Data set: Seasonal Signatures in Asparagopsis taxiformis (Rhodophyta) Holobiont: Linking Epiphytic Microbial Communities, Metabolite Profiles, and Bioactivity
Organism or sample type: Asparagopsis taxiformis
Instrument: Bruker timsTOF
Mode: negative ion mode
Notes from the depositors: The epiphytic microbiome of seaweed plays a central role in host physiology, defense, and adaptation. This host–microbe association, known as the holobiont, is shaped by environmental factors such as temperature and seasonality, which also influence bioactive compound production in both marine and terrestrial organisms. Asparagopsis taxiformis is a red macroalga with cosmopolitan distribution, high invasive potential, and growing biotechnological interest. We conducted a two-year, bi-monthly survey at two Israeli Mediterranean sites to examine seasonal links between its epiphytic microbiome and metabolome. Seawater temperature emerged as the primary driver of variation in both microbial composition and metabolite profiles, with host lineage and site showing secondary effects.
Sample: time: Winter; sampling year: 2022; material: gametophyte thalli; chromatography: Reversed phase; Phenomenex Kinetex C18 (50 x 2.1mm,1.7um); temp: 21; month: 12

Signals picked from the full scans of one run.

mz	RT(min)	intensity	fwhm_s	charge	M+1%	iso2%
814.464	6.68	3.6e3	9	-	-	-
822.329	6.68	3.4e3	4	-	-	-
810.467	6.68	2.8e3	7	-	-	-
816.461	6.68	2.4e3	13	-	-	-
776.383	6.68	2.0e3	5	-	-	-
840.422	6.68	2.0e3	5	-	-	-
708.518	6.68	1.9e3	9	-	-	-
680.520	6.68	1.8e3	4	-	-	-
618.589	6.68	1.8e3	4	-	-	-
634.599	6.68	1.6e3	28	-	-	-
684.516	6.70	5.4e3	8	-	-	-
682.518	6.70	4.8e3	6	-	-	-
824.329	6.70	4.1e3	6	-	-	-
812.466	6.70	3.5e3	8	-	-	-
764.444	6.70	3.5e3	11	-	-	-
826.326	6.70	3.2e3	4	-	-	-
766.442	6.70	3.2e3	7	-	-	-
718.463	6.70	3.1e3	6	-	-	-
716.465	6.70	2.9e3	7	-	-	-
714.466	6.70	2.3e3	6	-	-	-
348.755	6.70	2.2e3	8	-	-	-
172.910	6.70	2.0e3	57	-	-	-
350.753	6.70	1.8e3	8	-	-	-
608.729	6.70	1.8e3	13	-	-	-
820.332	6.70	1.7e3	4	-	-	-
606.730	6.70	1.7e3	12	-	-	-
100.986	6.70	1.6e3	12	-	-	-
788.427	6.72	1.5e3	5	-	-	-
458.673	6.74	5.9e3	13	-	-	-
541.705	6.74	5.8e3	7	-	-	-
760.414	6.74	4.4e3	7	-	-	-
539.708	6.74	4.3e3	6	-	-	-
543.703	6.74	4.1e3	7	-	-	-
762.412	6.74	3.9e3	7	-	-	-
380.863	6.74	3.6e3	7	-	-	-
764.410	6.74	2.6e3	4	-	-	-
758.417	6.74	2.5e3	4	-	-	-
378.865	6.74	2.2e3	4	-	-	-
554.729	6.74	1.9e3	6	-	-	-
356.916	6.74	1.5e3	10	-	-	-
291.200	6.76	5.4e3	12	-	-	-
550.663	6.76	4.2e3	6	-	-	-
548.665	6.76	4.0e3	6	-	-	-
552.662	6.76	2.9e3	5	-	-	-
556.729	6.76	2.3e3	8	-	-	-
558.725	6.76	1.7e3	4	-	-	-
204.914	6.78	1.7e3	78	-	-	-
140.978	6.78	1.5e3	14	-	-	-
269.213	6.80	4.1e3	9	-	-	-
482.786	6.80	4.0e3	11	-	-	-
480.788	6.80	2.8e3	12	-	-	-
458.809	6.80	2.1e3	6	-	-	-
484.784	6.80	1.9e3	10	-	-	-
456.812	6.80	1.8e3	6	-	-	-
806.976	6.80	1.6e3	10	-	-	-
366.884	6.82	5.5e3	9	-	-	-
282.962	6.82	5.3e3	7	-	-	-
284.959	6.82	5.1e3	7	-	-	-
482.673	6.82	4.8e3	11	-	-	-
464.820	6.82	3.5e3	7	-	-	-
462.822	6.82	3.4e3	9	-	-	-
262.921	6.82	2.9e3	7	-	-	-
284.977	6.82	2.4e3	7	-	-	-
640.575	6.85	5.4e3	11	-	-	-
572.742	6.85	5.1e3	11	-	-	-
692.493	6.85	5.1e3	7	-	-	-
642.573	6.85	4.9e3	6	-	-	-
602.666	6.85	4.8e3	10	-	-	-
560.715	6.85	4.6e3	9	-	-	-
604.746	6.85	4.5e3	6	-	-	-
594.964	6.85	4.2e3	6	-	-	-
570.744	6.85	3.7e3	9	-	-	-
650.653	6.85	3.7e3	11	-	-	-
591.048	6.85	3.6e3	15	-	-	-
602.749	6.85	3.2e3	6	-	-	-
480.676	6.85	3.1e3	10	-	-	-
484.672	6.85	3.0e3	9	-	-	-
638.578	6.85	3.0e3	5	-	-	-
566.709	6.85	2.5e3	9	-	-	-
568.746	6.85	2.4e3	12	-	-	-
684.502	6.85	2.0e3	10	-	-	-
858.835	6.85	2.0e3	14	-	-	-
512.720	6.85	2.0e3	14	-	-	-
586.758	6.85	1.9e3	6	-	-	-
134.895	6.85	1.7e3	19	-	-	-
180.842	6.85	1.4e3	18	-	-	-
626.667	6.85	1.3e3	7	-	-	-
464.650	6.88	4.7e3	14	-	-	-
468.646	6.88	4.5e3	14	-	-	-
442.814	6.88	4.3e3	9	-	-	-
658.646	6.88	4.1e3	11	-	-	-
448.808	6.88	3.4e3	10	-	-	-
294.843	6.88	2.8e3	8	-	-	-
902.406	6.88	2.4e3	7	-	-	-
292.846	6.88	1.6e3	7	-	-	-
258.844	6.90	3.5e3	10	-	-	-
494.809	6.90	2.6e3	9	-	-	-
680.503	6.90	2.5e3	10	-	-	-
646.973	6.90	2.5e3	5	-	-	-
500.804	6.90	2.4e3	7	-	-	-
260.842	6.90	2.1e3	7	-	-	-
144.965	6.90	1.9e3	381	-	-	-
678.505	6.90	1.8e3	7	-	-	-
398.751	6.90	1.8e3	8	-	-	-
256.846	6.90	1.8e3	7	-	-	-
718.504	6.90	1.6e3	5	-	-	-
720.506	6.90	1.5e3	5	-	-	-
670.974	6.90	1.2e3	14	-	-	-
722.452	6.92	5.7e3	8	-	-	-
372.754	6.92	5.6e3	8	-	-	-
374.752	6.92	5.6e3	8	-	-	-
402.747	6.92	5.6e3	8	-	-	-
400.749	6.92	5.5e3	8	-	-	-
728.446	6.92	5.4e3	7	-	-	-
320.823	6.92	4.3e3	8	-	-	-
772.436	6.92	4.1e3	7	-	-	-
770.438	6.92	3.9e3	5	-	-	-
560.601	6.92	3.7e3	7	-	-	-
774.435	6.92	3.4e3	8	-	-	-
566.596	6.92	3.1e3	11	-	-	-
720.455	6.92	2.5e3	5	-	-	-
644.522	6.92	2.4e3	5	-	-	-
682.502	6.92	2.4e3	10	-	-	-
404.745	6.92	2.1e3	5	-	-	-
642.526	6.92	1.7e3	5	-	-	-
605.783	6.94	3.6e3	5	-	-	-
421.105	6.94	3.4e3	6	-	-	-
740.809	6.94	3.2e3	6	-	-	-
582.955	6.94	3.1e3	5	-	-	-
503.029	6.94	2.9e3	5	-	-	-
501.031	6.94	2.8e3	8	-	-	-
376.750	6.94	2.0e3	7	-	-	-
685.509	6.94	1.5e3	27	-	-	-
748.803	6.96	3.5e3	6	-	-	-
512.636	6.96	3.1e3	7	-	-	-
704.506	6.96	2.3e3	6	-	-	-
706.504	6.96	2.1e3	5	-	-	-
544.576	6.99	4.2e3	5	-	-	-
612.619	6.99	4.2e3	5	-	-	-
614.617	6.99	3.9e3	5	-	-	-
606.763	6.99	3.8e3	6	-	-	-
556.021	6.99	3.7e3	5	-	-	-
305.216	6.99	3.5e3	13	-	-	-
534.586	6.99	3.4e3	5	-	-	-
514.634	6.99	2.9e3	10	-	-	-
616.614	6.99	2.6e3	5	-	-	-
470.710	6.99	2.5e3	8	-	-	-
608.761	6.99	2.4e3	5	-	-	-
598.603	6.99	2.2e3	5	-	-	-
600.600	6.99	2.1e3	6	-	-	-
672.642	6.99	1.9e3	5	-	-	-
100.986	6.99	1.6e3	28	-	-	-
750.904	6.99	1.5e3	18	-	-	-
638.599	6.99	1.3e3	8	-	-	-
560.585	7.01	5.3e3	5	-	-	-
622.658	7.01	5.2e3	8	-	-	-
624.656	7.01	4.9e3	9	-	-	-
546.727	7.01	3.6e3	8	-	-	-
342.938	7.01	3.3e3	13	-	-	-
626.655	7.01	3.0e3	7	-	-	-
620.660	7.01	2.7e3	6	-	-	-
670.645	7.01	2.3e3	7	-	-	-
344.936	7.01	2.0e3	8	-	-	-
668.645	7.01	1.8e3	5	-	-	-
241.948	7.03	5.7e3	5	-	-	-
340.940	7.03	2.2e3	8	-	-	-
702.511	7.03	1.7e3	6	-	-	-
718.491	7.05	3.7e3	6	-	-	-
716.492	7.05	3.6e3	6	-	-	-
344.829	7.05	3.3e3	6	-	-	-
720.491	7.05	2.8e3	8	-	-	-
219.103	7.05	2.7e3	6	-	-	-
384.014	7.05	2.2e3	6	-	-	-
684.515	7.05	1.9e3	15	-	-	-
764.444	7.05	1.3e3	5	-	-	-
419.107	7.07	5.5e3	5	-	-	-
388.749	7.07	4.2e3	7	-	-	-
390.747	7.07	3.6e3	12	-	-	-
890.342	7.07	2.6e3	10	-	-	-
892.340	7.07	2.2e3	9	-	-	-
208.908	7.07	1.9e3	10	-	-	-
682.520	7.07	1.7e3	8	-	-	-
888.344	7.07	1.7e3	4	-	-	-
894.337	7.07	1.4e3	8	-	-	-
392.746	7.07	1.4e3	4	-	-	-
642.510	7.07	1.3e3	7	-	-	-
287.224	7.07	1.2e3	12	-	-	-
274.182	7.09	1.6e3	8	-	-	-
297.244	7.10	3.8e3	12	-	-	-
748.889	7.10	1.2e3	14	-	-	-
348.754	7.12	1.3e3	6	-	-	-
470.725	7.14	3.3e3	6	-	-	-
663.069	7.14	2.7e3	16	-	-	-
744.993	7.14	2.4e3	10	-	-	-
442.797	7.14	1.9e3	6	-	-	-
938.222	7.16	4.7e3	5	-	-	-
936.225	7.16	4.4e3	5	-	-	-
940.221	7.16	3.4e3	5	-	-	-
934.226	7.16	3.0e3	5	-	-	-
330.744	7.16	2.4e3	36	-	-	-
688.528	7.16	2.1e3	5	-	-	-
742.995	7.16	2.1e3	15	-	-	-
140.978	7.16	1.6e3	17	-	-	-
702.937	7.16	1.3e3	5	-	-	-
796.886	7.16	1.2e3	6	-	-	-
692.526	7.18	5.8e3	6	-	-	-
694.521	7.18	4.9e3	5	-	-	-
690.530	7.18	4.8e3	6	-	-	-
678.512	7.18	4.4e3	7	-	-	-
680.510	7.18	4.1e3	7	-	-	-
676.513	7.18	3.1e3	6	-	-	-
286.821	7.18	2.3e3	5	-	-	-
682.508	7.18	2.3e3	5	-	-	-
332.741	7.18	2.3e3	23	-	-	-
696.516	7.18	2.2e3	5	-	-	-
794.855	7.18	1.6e3	12	-	-	-
467.106	7.18	1.6e3	7	-	-	-
298.839	7.18	1.3e3	5	-	-	-
412.685	7.20	1.5e3	10	-	-	-
565.035	7.22	3.9e3	7	-	-	-
456.640	7.22	3.3e3	5	-	-	-
563.038	7.22	3.0e3	6	-	-	-
567.032	7.22	2.9e3	11	-	-	-
510.706	7.22	2.2e3	5	-	-	-
454.641	7.22	1.8e3	5	-	-	-
666.963	7.22	1.1e3	13	-	-	-
714.929	7.24	4.3e3	13	-	-	-
592.628	7.24	3.3e3	5	-	-	-
590.631	7.24	3.1e3	7	-	-	-
666.477	7.24	2.9e3	6	-	-	-
664.477	7.24	2.7e3	6	-	-	-
319.231	7.24	1.7e3	8	-	-	-
688.654	7.24	1.6e3	5	-	-	-
588.973	7.26	5.4e3	6	-	-	-
418.661	7.26	2.0e3	12	-	-	-
796.855	7.26	1.5e3	13	-	-	-
249.186	7.28	4.6e3	4	-	-	-
335.223	7.28	4.3e3	9	-	-	-
560.697	7.28	3.7e3	12	-	-	-
710.534	7.28	3.3e3	6	-	-	-
712.533	7.28	3.0e3	6	-	-	-
562.696	7.28	2.8e3	13	-	-	-
558.699	7.28	2.3e3	6	-	-	-
166.917	7.32	1.5e3	23	-	-	-
295.228	7.34	2.9e3	12	-	-	-
682.575	7.34	2.8e3	13	-	-	-
752.522	7.34	2.8e3	12	-	-	-
640.623	7.34	2.4e3	15	-	-	-
736.556	7.34	2.4e3	14	-	-	-
494.790	7.34	2.2e3	5	-	-	-
496.789	7.34	2.0e3	5	-	-	-
750.523	7.34	1.9e3	7	-	-	-
842.459	7.34	1.6e3	6	-	-	-
312.822	7.34	1.2e3	17	-	-	-
684.573	7.36	5.4e3	6	-	-	-
688.570	7.36	5.2e3	6	-	-	-
732.558	7.36	5.0e3	15	-	-	-
798.468	7.36	4.8e3	9	-	-	-
734.557	7.36	4.7e3	15	-	-	-
698.534	7.36	4.0e3	9	-	-	-
664.668	7.36	4.0e3	12	-	-	-
666.666	7.36	3.9e3	12	-	-	-
652.650	7.36	3.7e3	11	-	-	-
650.652	7.36	3.6e3	7	-	-	-
600.650	7.36	3.5e3	10	-	-	-
794.473	7.36	3.3e3	9	-	-	-
800.466	7.36	2.8e3	12	-	-	-
730.560	7.36	2.7e3	13	-	-	-
642.621	7.36	2.6e3	17	-	-	-
700.531	7.36	2.5e3	10	-	-	-
714.545	7.36	2.5e3	10	-	-	-
616.610	7.36	2.3e3	9	-	-	-
618.608	7.36	2.2e3	7	-	-	-
662.670	7.36	2.2e3	10	-	-	-
754.519	7.36	2.1e3	9	-	-	-
690.568	7.36	2.1e3	13	-	-	-
718.543	7.36	1.8e3	13	-	-	-
668.664	7.36	1.8e3	10	-	-	-
558.604	7.36	1.7e3	9	-	-	-
756.516	7.36	1.6e3	6	-	-	-
846.455	7.36	1.5e3	6	-	-	-
522.724	7.36	1.5e3	16	-	-	-
620.606	7.36	1.1e3	4	-	-	-
796.470	7.38	4.6e3	10	-	-	-
640.528	7.38	3.6e3	10	-	-	-
696.535	7.38	3.0e3	9	-	-	-
716.544	7.38	2.8e3	12	-	-	-
638.530	7.38	2.4e3	12	-	-	-
844.457	7.38	2.3e3	8	-	-	-
642.526	7.38	2.3e3	13	-	-	-
204.914	7.38	1.5e3	22	-	-	-
134.895	7.38	1.1e3	6	-	-	-
576.716	7.40	2.1e3	10	-	-	-
606.985	7.42	5.0e3	6	-	-	-
653.302	7.44	2.5e3	5	-	-	-
544.730	7.46	3.3e3	7	-	-	-
546.727	7.46	2.8e3	5	-	-	-
576.599	7.46	1.7e3	7	-	-	-
844.721	7.46	1.5e3	9	-	-	-
574.601	7.47	1.7e3	8	-	-	-
721.009	7.49	1.7e3	4	-	-	-
447.141	7.49	1.7e3	8	-	-	-
644.619	7.49	1.6e3	11	-	-	-
418.661	7.49	1.3e3	7	-	-	-
634.953	7.51	3.9e3	5	-	-	-
632.956	7.51	3.7e3	5	-	-	-
665.084	7.51	3.3e3	11	-	-	-
337.239	7.51	2.8e3	13	-	-	-
641.084	7.51	2.4e3	14	-	-	-
508.725	7.51	1.9e3	4	-	-	-
469.123	7.51	1.5e3	8	-	-	-
208.908	7.51	1.3e3	11	-	-	-
332.741	7.51	1.2e3	7	-	-	-
696.519	7.53	2.8e3	40	-	-	-
698.517	7.53	2.6e3	11	-	-	-
745.009	7.53	1.8e3	7	-	-	-
747.009	7.53	1.8e3	18	-	-	-
634.604	7.53	1.7e3	6	-	-	-
694.521	7.55	2.0e3	41	-	-	-
700.517	7.55	1.3e3	12	-	-	-
327.110	7.57	5.3e3	6	-	-	-
657.001	7.57	3.1e3	11	-	-	-
681.004	7.57	3.0e3	6	-	-	-
658.998	7.57	2.9e3	10	-	-	-
716.945	7.58	2.5e3	8	-	-	-
334.726	7.58	1.6e3	31	-	-	-
569.622	7.62	1.6e3	8	-	-	-
498.741	7.64	4.1e3	5	-	-	-
496.743	7.64	2.8e3	5	-	-	-
500.739	7.64	2.1e3	4	-	-	-
639.857	7.66	3.9e3	8	-	-	-
637.859	7.66	2.9e3	8	-	-	-
641.855	7.66	2.6e3	8	-	-	-
736.562	7.66	1.8e3	5	-	-	-
301.035	7.68	3.5e3	4	-	-	-
303.034	7.68	2.9e3	4	-	-	-
464.667	7.68	2.3e3	15	-	-	-
822.508	7.68	2.1e3	7	-	-	-
820.507	7.68	1.9e3	12	-	-	-
726.568	7.68	1.5e3	4	-	-	-
456.676	7.70	2.2e3	9	-	-	-
556.607	7.70	1.8e3	7	-	-	-
471.162	7.72	2.9e3	8	-	-	-
551.088	7.72	2.6e3	8	-	-	-
508.743	7.72	2.4e3	7	-	-	-
553.087	7.72	2.4e3	8	-	-	-
186.927	7.72	2.1e3	8	-	-	-
507.139	7.72	1.9e3	6	-	-	-
512.740	7.72	1.7e3	6	-	-	-
100.986	7.72	1.1e3	8	-	-	-
510.742	7.73	3.1e3	7	-	-	-
531.183	7.73	2.7e3	9	-	-	-
412.307	7.75	2.3e3	5	-	-	-
844.722	7.75	2.2e3	7	-	-	-
674.651	7.77	1.3e3	6	-	-	-
184.864	7.80	1.3e3	9	-	-	-
263.166	7.82	3.0e3	6	-	-	-
487.130	7.84	1.9e3	7	-	-	-
613.139	7.84	1.4e3	5	-	-	-
295.228	7.84	1.4e3	6	-	-	-
425.156	7.86	3.4e3	9	-	-	-
615.137	7.86	2.7e3	13	-	-	-
414.684	7.86	1.4e3	9	-	-	-
384.014	7.87	2.7e3	5	-	-	-
600.755	7.87	2.3e3	5	-	-	-
134.895	7.90	1.7e3	28	-	-	-
586.672	7.92	4.6e3	7	-	-	-
670.594	7.92	4.4e3	7	-	-	-
628.005	7.92	4.4e3	5	-	-	-
674.591	7.92	4.0e3	7	-	-	-
628.641	7.92	2.4e3	5	-	-	-
391.250	7.92	2.2e3	5	-	-	-
716.581	7.92	2.1e3	5	-	-	-
638.670	7.94	2.2e3	5	-	-	-
788.966	7.94	1.6e3	13	-	-	-
736.451	7.94	1.4e3	10	-	-	-
670.999	7.96	5.2e3	11	-	-	-
676.996	7.96	4.3e3	6	-	-	-
419.281	7.96	2.5e3	8	-	-	-
186.926	7.96	2.1e3	14	-	-	-
366.166	7.96	1.8e3	47	-	-	-
596.562	7.98	4.8e3	6	-	-	-
642.550	7.98	3.6e3	6	-	-	-
497.178	7.98	3.3e3	9	-	-	-
533.154	7.98	2.0e3	8	-	-	-
642.662	7.98	1.9e3	8	-	-	-
738.449	7.98	1.4e3	11	-	-	-
242.750	8.01	5.8e3	8	-	-	-
572.602	8.01	5.7e3	7	-	-	-
632.520	8.01	5.4e3	8	-	-	-
696.972	8.01	5.2e3	5	-	-	-
644.508	8.01	5.2e3	7	-	-	-
578.596	8.01	5.1e3	7	2	46	-
690.980	8.01	4.4e3	5	-	-	-
562.601	8.01	4.4e3	8	-	-	-
716.442	8.01	4.2e3	8	-	-	-
722.436	8.01	4.0e3	7	-	-	-
764.427	8.01	3.9e3	8	-	-	-
556.606	8.01	3.6e3	8	-	-	-
768.423	8.01	3.6e3	8	-	-	-
